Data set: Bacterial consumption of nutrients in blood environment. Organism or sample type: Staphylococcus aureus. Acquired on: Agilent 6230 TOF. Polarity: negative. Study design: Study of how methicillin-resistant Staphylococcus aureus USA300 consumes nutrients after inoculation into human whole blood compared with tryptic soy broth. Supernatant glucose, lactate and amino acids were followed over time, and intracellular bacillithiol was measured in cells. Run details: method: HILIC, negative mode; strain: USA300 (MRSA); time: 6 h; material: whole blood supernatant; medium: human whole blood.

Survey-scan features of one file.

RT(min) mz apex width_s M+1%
4.54 194.968 5.4e4 47 -
4.56 98.971 1.5e5 76 -
4.59 144.976 5.7e5 75 -
4.59 93.007 8.1e4 100 -
4.59 208.946 4.0e4 10 -
4.59 792.529 3.7e4 37 50
4.61 802.558 1.2e5 37 49
4.61 145.976 3.9e4 76 -
4.66 126.986 7.1e4 69 -
4.68 211.969 9.3e4 74 -
4.71 92.007 2.3e5 99 -
4.71 208.950 4.1e4 14 -
4.71 119.946 3.8e4 87 -
4.73 272.950 2.5e5 43 14
4.76 210.968 1.1e6 74 -
4.83 146.968 2.9e5 90 3
4.86 270.954 5.6e4 46 -
4.86 574.322 5.4e4 43 -
4.89 286.951 4.6e4 33 -
4.89 779.206 4.0e4 10 39
4.91 701.190 9.3e4 11 30
4.91 711.218 7.0e4 11 31
4.94 208.960 4.2e4 8 -
4.98 134.863 1.1e5 43 -
4.98 352.923 7.0e4 48 22
4.99 290.941 3.0e5 48 15
5.04 292.935 1.7e5 48 -
5.04 134.885 1.5e5 10 -
5.04 370.914 9.2e4 18 18
5.04 132.920 6.3e4 6 -
5.09 132.029 8.4e5 11 6
5.09 217.008 8.1e4 11 -
5.09 136.882 5.4e4 12 -
5.09 762.472 4.9e4 16 -
5.09 368.919 4.8e4 21 -
5.09 287.049 4.4e4 10 -
5.09 246.023 4.1e4 12 -
5.11 237.952 5.8e4 15 -
5.11 266.078 5.5e4 13 -
5.13 301.067 3.7e4 9 -
5.16 355.135 1.9e5 9 16
5.16 316.084 4.5e4 8 -
5.16 341.119 4.4e4 7 -
5.16 280.102 4.2e4 10 -
5.16 735.454 3.6e4 27 49
5.18 328.116 2.9e5 9 17
5.18 288.945 1.4e5 42 -
5.18 292.139 9.8e4 10 -
5.18 209.039 9.5e4 7 -
5.18 260.039 8.9e4 6 -
5.18 314.100 6.7e4 7 -
5.18 231.022 6.1e4 7 -
5.18 216.038 4.0e4 8 -
5.19 146.045 8.3e5 8 8
5.19 406.133 1.7e5 8 -
5.19 573.318 1.4e5 43 -
5.19 275.087 6.1e4 6 -
5.19 200.031 5.0e4 5 -
5.19 392.118 4.3e4 7 -
5.19 261.071 3.8e4 6 -
5.21 134.865 2.0e5 7 -
5.21 132.867 1.9e5 30 -
5.21 251.028 1.8e5 5 -
5.21 208.969 8.9e4 11 -
5.21 136.862 7.0e4 9 -
5.23 197.962 1.8e5 6 -
5.23 813.471 7.5e4 7 56
5.23 649.512 5.8e4 12 41
5.24 248.959 6.1e5 89 6
5.24 148.043 2.1e5 5 7
5.24 284.019 1.4e5 4 -
5.24 237.087 9.1e4 9 -
5.24 194.049 6.9e4 4 -
5.24 286.027 5.6e4 5 -
5.24 222.954 5.5e4 6 -
5.24 204.965 5.4e4 6 -
5.24 220.959 4.7e4 6 -
5.24 137.033 4.5e4 7 -
5.24 230.013 4.1e4 6 -
5.26 142.981 6.4e5 7 7
5.26 226.044 2.9e5 7 -
5.26 266.062 1.3e5 4 -
5.26 118.050 1.1e5 5 -
5.26 129.975 1.1e5 5 -
5.26 699.476 8.3e4 30 51
5.26 112.041 8.3e4 9 -
5.26 745.484 7.8e4 6 52
5.26 425.239 7.7e4 9 29
5.26 130.085 6.7e4 5 -
5.26 186.037 5.5e4 6 -
5.26 140.985 4.8e4 7 -
5.26 254.025 4.3e4 4 -
5.26 409.244 4.1e4 7 28
5.26 545.281 3.9e4 9 37
5.26 183.039 3.8e4 7 -
5.28 180.972 6.4e5 7 4
5.28 159.076 2.3e5 7 8
5.28 505.331 2.0e5 9 37
5.28 459.325 1.5e5 12 35
5.28 198.072 8.2e4 4 -
